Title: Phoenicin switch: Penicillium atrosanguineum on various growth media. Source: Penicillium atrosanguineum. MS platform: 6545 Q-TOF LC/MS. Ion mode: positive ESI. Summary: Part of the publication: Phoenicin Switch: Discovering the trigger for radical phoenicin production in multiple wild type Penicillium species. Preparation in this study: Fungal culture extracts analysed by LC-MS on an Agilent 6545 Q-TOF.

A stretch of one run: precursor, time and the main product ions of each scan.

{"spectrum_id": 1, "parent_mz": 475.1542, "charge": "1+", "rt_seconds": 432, "mz_values": [413.1611, 458.1577, 197.1070, 475.1600, 225.1021, 213.1024, 457.1490, 270.1007, 439.1395, 414.1635, 415.1431, 287.1023, 213.0635, 269.0882, 186.2207, 395.1479, 189.0649, 241.0957, 459.1655, 200.0944, 243.1122, 385.1584], "intensity_values": [100, 68, 37, 35, 19, 9, 9, 8, 6, 5, 5, 4, 4, 4, 4, 3, 3, 3, 3, 3, 2, 2]}

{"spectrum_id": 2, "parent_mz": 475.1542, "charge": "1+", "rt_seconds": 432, "mz_values": [197.1068, 213.1019, 270.0992, 241.0964, 225.1020, 413.1601, 415.1391, 458.1579, 156.0812, 287.1017, 395.1506, 189.0681, 213.0653, 200.0929, 186.2198, 198.1101, 56.0494, 252.0895, 367.1584, 185.1060, 201.0639], "intensity_values": [100, 44, 22, 14, 13, 12, 7, 5, 4, 4, 4, 4, 4, 4, 4, 4, 4, 4, 4, 3, 3]}

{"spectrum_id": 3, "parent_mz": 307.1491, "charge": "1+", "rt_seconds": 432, "mz_values": [289.1436, 175.0394, 271.1326, 187.0373, 261.1488], "intensity_values": [100, 13, 12, 6, 2]}

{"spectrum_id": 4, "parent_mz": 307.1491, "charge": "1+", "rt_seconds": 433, "mz_values": [289.1434, 175.0391, 271.1322, 187.0384, 189.0540, 201.0532], "intensity_values": [100, 11, 11, 7, 3, 2]}

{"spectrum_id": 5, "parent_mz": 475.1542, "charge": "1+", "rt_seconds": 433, "mz_values": [413.1600, 458.1594, 475.1587, 197.1065, 225.1004, 213.1033, 415.1417, 457.1498, 457.1835, 270.0985, 186.2195, 395.1474, 414.1579, 189.0649, 439.1349, 459.0847, 429.1532, 256.0794, 331.2244, 435.1022, 241.0966, 385.1639], "intensity_values": [100, 57, 32, 25, 22, 11, 9, 9, 6, 5, 5, 5, 5, 5, 4, 4, 3, 3, 3, 3, 3, 3]}

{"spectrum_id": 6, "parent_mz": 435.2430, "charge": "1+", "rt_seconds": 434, "mz_values": [337.2738, 263.2360, 155.0101, 417.2375, 245.2256, 173.0206, 165.1646, 149.1312, 109.1000, 338.2811, 135.1138, 186.2241, 73.0657, 151.1466, 81.0699, 207.1665, 179.1427, 193.1549, 187.2211, 137.1299, 95.0863, 67.0554], "intensity_values": [100, 76, 42, 32, 12, 10, 8, 6, 5, 5, 4, 4, 4, 4, 3, 3, 3, 3, 2, 2, 2, 2]}

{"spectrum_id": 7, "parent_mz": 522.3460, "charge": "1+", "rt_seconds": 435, "mz_values": [184.0721, 522.3536, 104.1063, 504.3449, 105.1089, 339.2841, 258.1083, 86.0964], "intensity_values": [100, 97, 93, 16, 5, 4, 3, 2]}

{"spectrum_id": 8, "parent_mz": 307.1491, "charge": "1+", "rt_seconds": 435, "mz_values": [289.1434, 175.0384, 271.1330, 187.0400, 201.0541, 189.0543], "intensity_values": [100, 12, 11, 3, 3, 3]}

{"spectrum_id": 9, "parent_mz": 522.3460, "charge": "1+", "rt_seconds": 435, "mz_values": [104.1067, 184.0727, 504.3452, 337.2806, 232.1748, 136.0756, 339.2878, 162.0528, 163.0133, 364.1125, 185.0708, 478.5178, 189.1457, 221.1033], "intensity_values": [100, 94, 18, 8, 5, 4, 4, 3, 3, 3, 3, 2, 2, 2]}

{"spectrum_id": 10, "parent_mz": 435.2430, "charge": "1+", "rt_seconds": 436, "mz_values": [263.2362, 337.2731, 155.0095, 245.2267, 417.2400, 173.0208, 57.0685, 175.1490, 165.1614, 187.2256, 98.9837, 338.2745, 109.1004, 137.1299, 135.1178, 130.0835, 151.1475, 149.1333, 186.2196, 374.2005, 156.0157, 137.0935], "intensity_values": [100, 60, 48, 23, 22, 10, 7, 7, 7, 6, 4, 4, 4, 4, 3, 3, 3, 3, 3, 2, 2, 2]}

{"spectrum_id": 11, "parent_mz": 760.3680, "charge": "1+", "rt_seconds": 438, "mz_values": [575.5009, 500.2044, 245.2183, 347.3293, 455.1961, 716.2925, 500.2532, 501.2103, 576.4985, 527.2699, 498.4618], "intensity_values": [100, 53, 11, 9, 8, 7, 6, 3, 3, 3, 2]}

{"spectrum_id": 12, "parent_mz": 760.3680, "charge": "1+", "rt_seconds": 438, "mz_values": [500.2032, 456.2148, 256.0958, 298.1048, 501.1975, 113.1332, 346.3253, 313.2708, 199.1127, 575.5061, 227.1052, 485.3008, 257.0979, 189.0647, 349.1611, 133.1003, 455.2087, 284.1048, 149.0462, 437.9543, 239.0765, 526.2506], "intensity_values": [100, 34, 20, 8, 8, 7, 7, 6, 6, 6, 6, 6, 5, 5, 5, 5, 4, 4, 4, 4, 3, 3]}
